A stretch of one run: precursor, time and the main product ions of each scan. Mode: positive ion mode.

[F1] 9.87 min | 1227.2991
 mass/charge    abundance
-------------------------
    1227.309          999
    1225.295          628
     355.065          153
     226.952           96
     356.066           76
     372.096           69
     357.059           66
     374.087           62
     358.049           61
    1225.113           61
     360.024           59
     373.104           54
     808.480           53
     362.923           48

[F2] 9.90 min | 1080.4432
 mass/charge    abundance
-------------------------
     808.485          999
     809.488          477
     810.484          148
     226.944          115
     876.479           93
     811.524           78
    1077.240           57
     808.317           54
     811.480           49
     284.955           48
     819.570           48
     758.493           44
     944.446           43
     812.526           42

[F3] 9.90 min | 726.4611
 mass/charge    abundance
-------------------------
     685.433          999
     686.437          483
     687.439          117
     588.528           45
     589.538           23
     686.277           16
     703.439           16
     726.457           16
     686.236           14
     688.439           13
     685.212           13

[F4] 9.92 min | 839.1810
 mass/charge    abundance
-------------------------
     839.178          999
     226.951          385
     362.923          188
     299.063          172
     100.112          159
     223.064          138
     356.069          137
     357.071          130
     359.058           93
     300.064           92
     359.026           90
     284.994           79
     836.530           77
     287.017           75

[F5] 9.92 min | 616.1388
 mass/charge    abundance
-------------------------
     616.145          999
     239.097          368
     358.065          278
     357.070          244
     301.061          229
     241.098          178
     356.070          175
     287.006          152
     264.265          147
     167.055          144
     301.023          142
     216.926          137
     299.058          135
     104.117          107

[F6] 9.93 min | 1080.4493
 mass/charge    abundance
-------------------------
     808.485          999
     809.493          524
     876.467          160
     810.486          104
     808.358           79
     877.475           69
    1077.247           63
     876.520           62
     808.320           57
     355.060           53
     944.497           52
     809.339           52
     158.966           49
     420.896           46

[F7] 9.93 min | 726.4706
 mass/charge    abundance
-------------------------
     685.435          999
     686.438          473
     687.444          130
     588.529           25
     589.545           18
     688.440           14
     588.465           13

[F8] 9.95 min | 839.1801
 mass/charge    abundance
-------------------------
     839.177          999
     226.951          152
     299.061          107
     356.072           80
     355.066           66
     225.051           61
     359.017           56
     360.032           56
     357.076           55
     300.063           46
     184.073           44
     285.005           43
     301.047           41
     223.065           39

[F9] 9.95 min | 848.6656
 mass/charge    abundance
-------------------------
     848.662          999
     146.982           61
     158.972           58
     780.535           52
     845.181           46
     781.567           43
     686.626           30
     216.918           30
     782.526           28
     111.126           27
     845.137           27
     184.079           27
     685.450           27
     550.154           26

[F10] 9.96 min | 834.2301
 mass/charge    abundance
-------------------------
     355.068          999
     299.060          740
     356.072          527
     223.064          498
     359.022          396
     371.094          354
     357.072          255
     372.106          252
     300.068          185
     832.271          178
     226.948          168
     225.042          161
     429.073          159
     429.096          158

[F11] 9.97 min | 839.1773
 mass/charge    abundance
-------------------------
     839.173          999
     299.066           53
     223.058           42
     355.072           41
     357.066           41
     356.068           40
     355.053           38
     226.947           38
     300.061           32
     225.051           25
     285.011           23
     301.061           22
     371.102           22
     287.006           21

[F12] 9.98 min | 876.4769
 mass/charge    abundance
-------------------------
     808.481          999
     809.497          484
     810.499          100
     808.376           99
     167.984           85
     487.208           52
     809.325           50
     552.249           43
     808.284           42
     373.213           40
     185.992           39
     373.191           37
     480.246           37
     765.419           30

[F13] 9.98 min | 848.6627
 mass/charge    abundance
-------------------------
     848.660          999
     226.947           36
     721.452           33
     846.171           31
     845.194           28
     355.053           23
     780.555           21
     782.438           20
     844.180           20
     845.139           20
     785.486           18
     216.915           15
     624.505           15
     216.937           15

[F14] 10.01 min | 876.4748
 mass/charge    abundance
-------------------------
     808.488          999
     809.493          509
     810.487          157
     552.251           99
     167.982           97
     373.205           67
     185.988           51
     808.256           46
     487.221           43
     301.210           37
     811.463           29
     480.241           29
     808.312           28
     552.192           28

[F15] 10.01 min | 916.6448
 mass/charge    abundance
-------------------------
     848.662          999
     849.666          671
     850.664          308
     780.544          109
     848.472          104
     870.625           75
     226.951           64
     286.987           63
     782.556           63
     851.507           59
     851.615           59
     851.685           58
     508.237           57
     850.133           53

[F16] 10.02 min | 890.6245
 mass/charge    abundance
-------------------------
     822.646          999
     823.647          566
     824.646          170
     808.481           67
     823.529           59
     226.953           49
     822.439           36
     809.488           34
     844.609           34
     845.626           34
     824.533           31
     164.931           29
     429.083           28
     359.022           27

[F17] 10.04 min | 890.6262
 mass/charge    abundance
-------------------------
     822.639          999
     823.649          522
     824.653          182
     822.541          127
     822.494          117
     808.495           57
     825.513           42
     822.399           36
     627.535           31
     844.647           29
     845.633           29
     825.666           28
     216.918           27
     758.482           26

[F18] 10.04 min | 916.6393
 mass/charge    abundance
-------------------------
     848.657          999
     849.659          414
     850.669          234
     146.973           81
     850.600           69
     780.576           64
     848.492           64
     226.950           61
     781.553           54
     147.006           52
     253.132           43

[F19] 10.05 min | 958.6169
 mass/charge    abundance
-------------------------
     822.646          999
     823.643          563
     226.946          154
     822.539          124
     824.647          122
     808.496           89
     822.423           80
     823.560           69
     825.633           62
     825.589           53
     182.020           49
     822.480           49
     824.527           48
     487.219           46

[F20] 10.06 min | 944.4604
 mass/charge    abundance
-------------------------
     808.481          999
     809.487          561
     810.490          115
     552.247           77
     167.978           63
     809.315           57
     811.493           54
     487.220           51
     810.435           46
     822.647           43
     167.956           36
     480.244           35
     810.364           33
     811.447           32

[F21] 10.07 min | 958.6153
 mass/charge    abundance
-------------------------
     822.639          999
     823.641          391
     824.630          121
     226.952          114
     822.484           78
     822.520           70
     823.522           70
     299.058           63
     808.490           62
     825.639           49
     299.177           44
     100.118           39
     825.453           38
     646.477           37

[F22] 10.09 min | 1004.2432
 mass/charge    abundance
-------------------------
    1004.243          999
     355.066           53
     808.476           53
     299.064           43
     357.057           35
     356.068           34
     359.031           32
     373.096           31
     809.500           31
     361.022           22
     372.104           22
     429.077           21
     371.097           19
     431.081           18

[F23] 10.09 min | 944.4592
 mass/charge    abundance
-------------------------
     808.480          999
     809.494          499
     810.491          141
     808.353          131
     167.976           78
     822.642           60
     811.492           54
     487.207           49
     373.209           44
     552.239           43
     805.485           41
     876.484           36
     226.953           36
     480.224           35

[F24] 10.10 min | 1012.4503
 mass/charge    abundance
-------------------------
     808.483          999
     809.470          439
    1009.244          385
    1008.249          299
     810.487          122
    1009.159          113
     808.352          100
    1010.235           90
     876.418           82
     809.389           77
     810.360           77
     356.081           71
     167.982           69
     805.535           67

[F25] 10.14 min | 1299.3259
 mass/charge    abundance
-------------------------
    1299.315          999
     371.096          714
     359.023          519
     355.067          480
     373.088          418
     299.063          320
     357.074          295
     356.069          278
     445.121          278
     541.126          270
     372.103          263
     429.091          241
     447.122          239
     223.066          223

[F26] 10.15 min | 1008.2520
 mass/charge    abundance
-------------------------
    1005.244          999
    1006.244          646
    1004.240          576
     808.477          396
    1008.244          151
     809.480          132
    1006.117           85
    1005.090           66
    1003.238           64
    1004.040           57
     810.486           49
     226.957           47
     294.942           41
    1005.866           39

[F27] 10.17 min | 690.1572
 mass/charge    abundance
-------------------------
     690.158          999
     361.027           86
     360.025           46
     431.085           40
     362.021           29
     240.094           28
     167.058           28
     686.437           28
     357.070           26
     432.087           26
     358.061           25
     169.051           24
     227.042           23
     239.097           22

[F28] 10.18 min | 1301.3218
 mass/charge    abundance
-------------------------
    1301.329          999
    1299.322          778
     429.075          142
     359.026          124
     808.501           94
     226.946           91
     362.920           80
     430.094           79
     431.084           74
     543.138           61
     372.093           60
     358.961           56
     297.054           53
     299.061           51

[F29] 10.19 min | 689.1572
 mass/charge    abundance
-------------------------
     689.157          999
     361.023           75
     359.026           63
     360.028           54
     239.092           49
     167.056           46
     225.043           44
     431.083           41
     357.065           34
     241.091           28
     355.064           25
     356.065           23
     240.095           23
     362.021           21

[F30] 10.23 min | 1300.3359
 mass/charge    abundance
-------------------------
    1300.333          999
     371.098          125
     355.050          124
     357.067          117
     361.030          105
     445.124           99
     447.102           92
     239.094           89
     297.079           66
     356.059           64
     429.082           60
     285.013           59
     373.065           59
     446.121           52

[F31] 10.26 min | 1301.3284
 mass/charge    abundance
-------------------------
    1301.323          999
    1299.331          657
    1299.216          251
     371.101          159
     357.078          120
     373.094          108
     359.048           97
     808.489           89
    1299.146           88
     431.077           81
     356.057           81
     355.078           79
     429.092           79
     447.113           74

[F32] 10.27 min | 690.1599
 mass/charge    abundance
-------------------------
     690.161          999
     357.067          144
     361.023          140
     360.028          113
     362.024           98
     359.029           75
     227.038           63
     301.059           61
     226.953           57
     225.037           51
     167.053           50
     355.072           50
     299.058           50
     285.009           44

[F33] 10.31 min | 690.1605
 mass/charge    abundance
-------------------------
     690.161          999
     361.021          285
     362.023          212
     239.088          185
     216.923          118
     226.955          118
     686.444          118
     225.038          115
     241.091          110
     167.059           91
     359.031           91
     240.095           84
     358.056           82
     357.048           82

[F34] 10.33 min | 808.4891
 mass/charge    abundance
-------------------------
     808.486          999
     167.980          162
     487.218          118
     373.206          108
     552.237           91
     184.071           62
     806.648           60
     374.208           60
     185.987           57
     480.248           51
     146.985           37
     301.211           35
     437.199           31
     766.444           31

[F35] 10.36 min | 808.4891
 mass/charge    abundance
-------------------------
     808.486          999
     167.981          163
     552.250          152
     487.223          144
     373.209          128
     415.227          107
     480.246           94
     185.987           92
     301.219           82
     488.228           69
     806.643           61
     184.074           48
     374.212           48
     509.205           40

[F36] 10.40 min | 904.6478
 mass/charge    abundance
-------------------------
     836.657          999
     837.660          607
     838.672          282
     226.947          282
     836.557          160
     362.927          120
     430.907           86
     836.363           62
     837.538           61
     836.457           47
     834.450           42
     837.096           42
     359.031           39
     363.926           37

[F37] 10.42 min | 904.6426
 mass/charge    abundance
-------------------------
     836.663          999
     837.655          492
     838.672          192
     226.951          144
     836.553          135
     362.930          107
     430.896           66
     834.515           57
     836.481           56
     836.411           51
     837.378           35
     158.970           32
     429.079           31
     216.925           31

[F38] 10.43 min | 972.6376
 mass/charge    abundance
-------------------------
     836.658          999
     837.655          445
     226.948          205
     837.591          205
     838.672          199
     362.924          184
     808.477          128
     834.501           78
     430.910           66
     835.513           53
     808.388           52
     834.441           52
     837.464           46
     158.971           39

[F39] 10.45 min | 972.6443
 mass/charge    abundance
-------------------------
     836.660          999
     837.661          596
     226.951          233
     838.661          230
     836.520          125
     837.583          125
     808.496          120
     226.920          106
     294.934          100
     362.912           94
     430.914           93
     839.600           49
     270.984           48
     431.923           48

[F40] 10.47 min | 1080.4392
 mass/charge    abundance
-------------------------
     808.479          999
     809.497          407
     809.452          245
     226.951          234
     810.492          175
     808.578           82
     877.466           74
     430.886           60
     809.285           60
     808.268           59
     811.497           59
     472.903           56
     553.243           56
     302.127           55

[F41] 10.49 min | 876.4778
 mass/charge    abundance
-------------------------
     808.482          999
     809.485          419
     810.490          134
     167.980           68
     226.949           63
     552.248           46
     373.212           42
     185.991           40
     487.226           39
     808.245           34
     415.228           33
     480.248           32
     487.194           29
     807.633           27

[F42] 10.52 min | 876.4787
 mass/charge    abundance
-------------------------
     808.491          999
     809.485          482
     810.513          137
     487.224           69
     167.981           68
     811.501           65
     552.247           64
     373.213           62
     808.290           61
     810.442           59
     185.987           40
     808.663           38
     415.197           30
     480.245           29

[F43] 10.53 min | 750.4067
 mass/charge    abundance
-------------------------
     709.381          999
     711.379          391
     710.383          340
     712.390          145
     616.557           64
     617.565           60
     750.411           60
     713.375           51
     709.175           50
     710.276           41
     747.488           31
     693.309           31
     711.247           31
     226.955           26

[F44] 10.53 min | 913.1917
 mass/charge    abundance
-------------------------
     913.200          999
     355.061          162
     356.070          144
     299.057          136
     158.968          109
     359.020           93
     301.059           91
     223.068           87
     357.014           83
     780.553           77
     226.950           77
     303.018           76
     239.099           74
     302.063           68

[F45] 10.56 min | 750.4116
 mass/charge    abundance
-------------------------
     709.379          999
     710.379          538
     711.382          437
     712.369          212
     616.559          149
     617.566           88
     226.952           48
     280.195           31
     655.284           29
     631.365           29
     447.156           28
     710.201           28
     693.352           27
      95.084           27

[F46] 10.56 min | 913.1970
 mass/charge    abundance
-------------------------
     913.196          999
     355.067          118
     357.065          101
     356.071           89
     299.065           71
     300.059           66
     158.965           63
     226.949           62
     167.054           48
     223.055           43
     225.063           41
     216.915           41
     371.092           41
     200.944           40

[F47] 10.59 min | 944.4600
 mass/charge    abundance
-------------------------
     808.483          999
     809.493          565
     226.949          174
     810.485           92
     808.307           79
     809.402           78
     876.464           68
     373.207           65
     158.974           65
     167.984           58
     553.238           46
     487.245           45
     552.200           43
     668.617           42

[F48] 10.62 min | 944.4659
 mass/charge    abundance
-------------------------
     808.486          999
     809.492          462
     226.951          225
     810.493          143
     158.967           85
     808.342           82
     809.365           62
     185.985           57
     480.226           52
     806.508           49
     373.201           49
     669.593           45
     876.466           45
     158.948           43

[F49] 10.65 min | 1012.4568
 mass/charge    abundance
-------------------------
     808.486          999
     809.492          469
     226.945          155
     810.504          127
     876.483           92
     808.327           80
     336.941           72
     158.970           63
     877.509           56
     552.238           51
     805.421           47
     810.448           47
     280.989           46
     480.257           44

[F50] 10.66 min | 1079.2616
 mass/charge    abundance
-------------------------
    1079.259          999
    1077.265          808
     808.485          310
     809.485          147
     226.949           86
     808.410           74
     810.489           64
     360.036           55
     876.456           52
     356.069           50
     299.071           48
     357.068           45
     362.926           41
     371.098           41

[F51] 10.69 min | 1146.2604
 mass/charge    abundance
-------------------------
     541.113          999
    1078.263          452
     542.118          415
     467.101          411
    1079.277          374
     581.103          362
     543.113          354
    1077.262          329
     615.138          304
     808.477          245
    1080.257          235
     226.946          221
     655.141          213
     616.122          186

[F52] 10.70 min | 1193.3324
 mass/charge    abundance
-------------------------
     355.068          999
     371.098          603
     356.063          585
     299.062          558
     429.089          495
     357.069          442
     359.026          286
     373.084          281
    1193.323          273
     445.118          238
     360.019          235
     430.082          217
     431.090          216
     239.094          197

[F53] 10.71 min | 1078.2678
 mass/charge    abundance
-------------------------
    1078.269          999
     808.498          210
     356.066           90
     357.061           86
     809.496           86
     355.068           69
     226.958           53
     373.092           48
     361.022           47
     299.061           46
     359.025           45
     371.102           38
     239.103           32
     167.061           28

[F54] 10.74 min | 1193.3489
 mass/charge    abundance
-------------------------
     355.069          999
     299.059          497
     429.088          476
     371.096          432
     356.070          360
     239.093          315
     357.068          279
     359.027          248
     372.099          230
     446.113          228
     373.076          196
     430.079          195
     431.083          193
     355.014          190

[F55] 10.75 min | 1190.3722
 mass/charge    abundance
-------------------------
     355.065          999
     429.084          603
     299.062          579
     371.097          556
     356.073          366
     239.096          344
     357.068          293
     373.087          283
     359.025          283
     300.062          233
     372.101          209
     223.062          183
     430.079          157
     445.125          147

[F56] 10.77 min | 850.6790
 mass/charge    abundance
-------------------------
     850.681          999
     226.946          105
     146.984           93
     784.486           66
     264.047           57
     158.943           50
     780.562           48
     430.914           44
     780.498           44

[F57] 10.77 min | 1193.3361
 mass/charge    abundance
-------------------------
     355.071          999
     356.063          564
     429.084          500
     371.103          454
    1193.329          445
     299.062          433
     357.072          417
     430.093          363
     359.028          318
     300.057          298
     372.100          275
     373.089          266
     446.127          223
     447.121          222

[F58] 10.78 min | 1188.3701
 mass/charge    abundance
-------------------------
     355.071          999
     299.059          570
     371.097          558
     429.082          521
     356.069          398
     359.022          386
     373.082          306
     239.094          291
     430.093          240
     445.117          219
     357.066          203
     300.058          199
     225.042          181
     167.058          171

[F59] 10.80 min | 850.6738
 mass/charge    abundance
-------------------------
     850.677          999
     721.484           36
     597.488           35
     848.236           30
     847.212           27
     780.554           26
     670.458           22
     158.956           22
     273.154           21

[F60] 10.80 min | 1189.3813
 mass/charge    abundance
-------------------------
     355.070          999
     299.062          641
     371.098          544
     429.085          477
     356.069          444
     359.024          361
     373.089          287
     239.094          278
     357.062          202
     431.085          187
     372.102          172
     360.027          161
     445.119          158
     355.012          150

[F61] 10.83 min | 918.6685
 mass/charge    abundance
-------------------------
     850.677          999
     851.680          742
     852.680          339
     851.627          318
     850.491          100
     852.608           94
     916.192           82
     872.663           65
     853.729           54
     721.460           53
     853.671           52
     780.526           48
     808.465           48
     597.458           44

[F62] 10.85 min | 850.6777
 mass/charge    abundance
-------------------------
     850.678          999
     780.555           27
     146.985           17
     723.476           15
     308.958           14
     781.554           14
     105.047           12
     544.271           12
     226.948           11
     597.491           10
     784.495           10
     848.195           10
     575.515           10

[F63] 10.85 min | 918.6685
 mass/charge    abundance
-------------------------
     850.674          999
     851.671          464
     852.680          227
     851.566          107
     853.692           73
     721.468           70
     915.175           67
     780.479           49
     226.947           48
     852.510           42
     117.009           41
     781.567           41
     226.886           41
     850.466           40

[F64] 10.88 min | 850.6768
 mass/charge    abundance
-------------------------
     850.671          999
     146.984           30
     597.455           25
     226.937           25
     722.458           13
     784.446           13
     158.932           13
     808.535           12

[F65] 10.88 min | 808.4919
 mass/charge    abundance
-------------------------
     808.486          999
     184.074          207
     185.994          165
     167.980          152
     373.201          126
     480.239          121
     301.212          113
     552.252          111
     487.234           99
     487.206           72
     146.984           69
     683.485           54
     486.267           52
     509.210           48

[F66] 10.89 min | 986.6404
 mass/charge    abundance
-------------------------
     850.675          999
     851.673          643
     852.672          323
     226.947          169
     780.534          123
     850.519          102
     241.090           82
     781.553           75
     784.443           71
     300.059           58
     722.487           55
     851.540           54
     301.061           52
     984.372           51

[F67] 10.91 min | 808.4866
 mass/charge    abundance
-------------------------
     808.486          999
     185.993          301
     552.242          242
     487.216          239
     167.976          195
     373.210          177
     480.251          111
     184.072          110
     415.223           90
     486.262           81
     301.203           73
     437.203           63
     488.210           63
     553.253           62

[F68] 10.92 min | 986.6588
 mass/charge    abundance
-------------------------
     850.675          999
     851.676          539
     850.596          273
     852.680          198
     239.088          104
     780.552           69
     781.549           67
     200.948           63
     297.102           63
     853.680           59
     227.043           58
     146.982           56
     597.451           54
     852.625           54

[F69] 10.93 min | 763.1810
 mass/charge    abundance
-------------------------
     763.179          999
     299.058          115
     300.062          109
     359.027          108
     301.058          108
     239.093           85
     167.056           76
     623.509           72
     361.030           71
     360.025           55
     225.042           50
     240.099           42
     168.055           40
     624.503           40

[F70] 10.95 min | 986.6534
 mass/charge    abundance
-------------------------
     850.681          999
     851.685          655
     852.693          148
     850.558          135
     226.955          114
     781.557           82
     146.985           76
     985.071           65
     852.591           56
     784.474           50
     356.072           49
     302.036           47
     268.005           46
     484.298           45

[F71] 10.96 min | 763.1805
 mass/charge    abundance
-------------------------
     763.178          999
     299.060          135
     301.058           80
     167.057           70
     300.058           63
     239.091           56
     623.507           56
     359.032           52
     360.033           38
     225.045           36
     361.026           36
     240.096           36
     357.068           28
     417.032           26

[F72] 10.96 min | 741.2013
 mass/charge    abundance
-------------------------
     299.058          999
     359.024          440
     239.093          363
     167.055          322
     300.065          283
     225.044          204
     301.058          196
     360.007          170
     344.978          146
     149.048          119
     415.036          119
     355.071          118
     281.051          115
     356.074          103

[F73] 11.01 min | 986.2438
 mass/charge    abundance
-------------------------
     986.236          999
     850.678          466
     851.680          247
     239.098           88
     852.691           70
     299.062           65
     301.060           63
     300.057           62
     359.025           60
     241.096           59
     226.946           55
     167.062           54
     780.558           52
     852.634           51

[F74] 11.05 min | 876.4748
 mass/charge    abundance
-------------------------
     808.486          999
     809.492          385
     810.485          141
     808.359          124
     185.992          112
     552.241           85
     167.970           69
     226.954           69
     809.351           64
     146.975           55
     373.218           44
     530.275           42
     229.121           41
     373.182           40

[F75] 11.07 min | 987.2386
 mass/charge    abundance
-------------------------
     985.235          999
     987.227          841
     850.676          248
     851.678          195
     299.063           89
     239.091           81
     851.620           73
     167.049           68
     985.039           68
     226.949           44
     852.667           44
     359.031           44
     984.956           42
     361.017           38

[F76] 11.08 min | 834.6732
 mass/charge    abundance
-------------------------
     834.671          999
     226.950          488
     526.256          358
     831.496          259
     527.261          134
     528.258          117
     831.427          108
     270.965          102
     830.529           92
     135.006           78
     553.240           76
     528.233           71
     765.095           71
     362.923           68

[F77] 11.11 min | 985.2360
 mass/charge    abundance
-------------------------
     985.234          999
     850.671          414
     299.061          251
     359.029          249
     239.095          214
     167.060          197
     355.071          195
     851.661          180
     300.062          145
     361.021          137
     360.017          127
     429.088          120
     357.059          117
     430.085          102

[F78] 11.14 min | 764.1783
 mass/charge    abundance
-------------------------
     764.179          999
     623.503          850
     624.501          355
     299.062          159
     301.059          142
     300.056          106
     226.945          100
     623.368           81
     431.078           75
     158.966           74
     357.068           72
     625.518           65
     359.021           62
     239.238           60

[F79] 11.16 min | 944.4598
 mass/charge    abundance
-------------------------
     808.487          999
     809.488          495
     809.425          240
     810.500          151
     226.928          139
     167.982           86
     373.211           85
     810.445           71
     487.208           65
     135.008           64
     225.046           64
     416.926           63
     808.255           63
     808.334           63

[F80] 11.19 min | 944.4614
 mass/charge    abundance
-------------------------
     808.493          999
     809.488          653
     810.503          155
     226.954          124
     809.404          104
     167.985           94
     749.510           85
     552.260           80
     301.211           66
     808.267           66
     504.978           60
     809.573           60
     458.268           59
     809.271           58

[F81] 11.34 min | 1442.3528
 mass/charge    abundance
-------------------------
     541.123          999
     542.128          539
     433.077          322
     467.098          285
     615.147          278
    1375.354          240
     543.111          204
     617.136          177
    1373.369          164
     359.047          159
     877.198          155
     507.091          132
     542.062          131
     435.067          130

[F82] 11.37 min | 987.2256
 mass/charge    abundance
-------------------------
     987.228          999
     299.069          270
     355.073          269
     985.256          248
     301.057          169
     359.037          162
     356.072          155
     300.068          143
     431.081          135
     371.103          122
     985.192          103
     285.012          101
     357.074           96
     167.056           92

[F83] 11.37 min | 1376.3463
 mass/charge    abundance
-------------------------
    1376.360          999
    1374.355          886
    1373.351          476
     371.091          114
     355.066           96
     372.108           90
     223.077           82
     445.112           72
     357.065           68
     370.978           67
     446.132           66
     449.128           60
     299.076           59
     356.077           56

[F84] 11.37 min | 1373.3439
 mass/charge    abundance
-------------------------
    1373.364          999
     355.074          868
     371.105          573
     373.101          400
     373.075          399
     356.070          392
     429.096          375
     372.102          341
     430.078          307
     445.127          297
     429.064          276
     447.112          250
     504.119          244
     299.061          239

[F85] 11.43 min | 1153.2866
 mass/charge    abundance
-------------------------
    1153.293          999
    1151.289          809
    1151.154          148
     299.049           97
     357.066           91
     375.062           85
     371.099           79
     356.070           61
    1151.001           60
     300.071           57
     287.003           53
     372.999           53

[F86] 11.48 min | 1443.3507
 mass/charge    abundance
-------------------------
     541.118          999
     542.119          369
     615.147          336
     543.118          314
     433.074          245
     359.060          208
     467.110          197
    1376.363          179
    1373.375          167
    1375.358          167
     544.112          157
     615.109          145
     616.128          135
    1374.353          130

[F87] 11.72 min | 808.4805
 mass/charge    abundance
-------------------------
     808.485          999
     487.224          171
     146.984          168
     373.211          149
     185.987          143
     552.251          139
     480.238          133
     301.208          100
     167.978           94
     487.179           82
     488.213           61
     415.215           59
     553.250           59
     806.483           52

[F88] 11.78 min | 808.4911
 mass/charge    abundance
-------------------------
     808.490          999
     167.977          248
     185.986          174
     146.982          172
     373.200          137
     184.074          136
     487.225          124
     552.247          102
     415.222           97
     301.191           81
     671.607           79
     552.182           70
     124.940           69
     480.232           68

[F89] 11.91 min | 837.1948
 mass/charge    abundance
-------------------------
     837.195          999
     239.094          242
     299.058          195
     226.949          194
     355.068          162
     356.068          155
     357.054          128
     301.056          117
     300.060          112
     167.061           77
     240.098           58
     430.912           57
     241.088           56
     240.075           51

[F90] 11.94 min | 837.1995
 mass/charge    abundance
-------------------------
     837.196          999
     299.057          145
     356.069          125
     226.952          124
     355.066          120
     167.054          119
     239.092          105
     357.067          101
     300.056           61
     301.067           60
     285.007           52
     225.041           50
     361.025           48
     359.032           47

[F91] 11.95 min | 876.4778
 mass/charge    abundance
-------------------------
     355.064          999
     299.063          800
     808.492          800
     809.495          497
     239.095          480
     356.068          392
     300.065          301
     359.025          289
     167.054          287
     415.037          284
     240.090          192
     357.061          184
     225.043          183
     301.059          172

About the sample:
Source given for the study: animalia
MS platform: maXis
Preparation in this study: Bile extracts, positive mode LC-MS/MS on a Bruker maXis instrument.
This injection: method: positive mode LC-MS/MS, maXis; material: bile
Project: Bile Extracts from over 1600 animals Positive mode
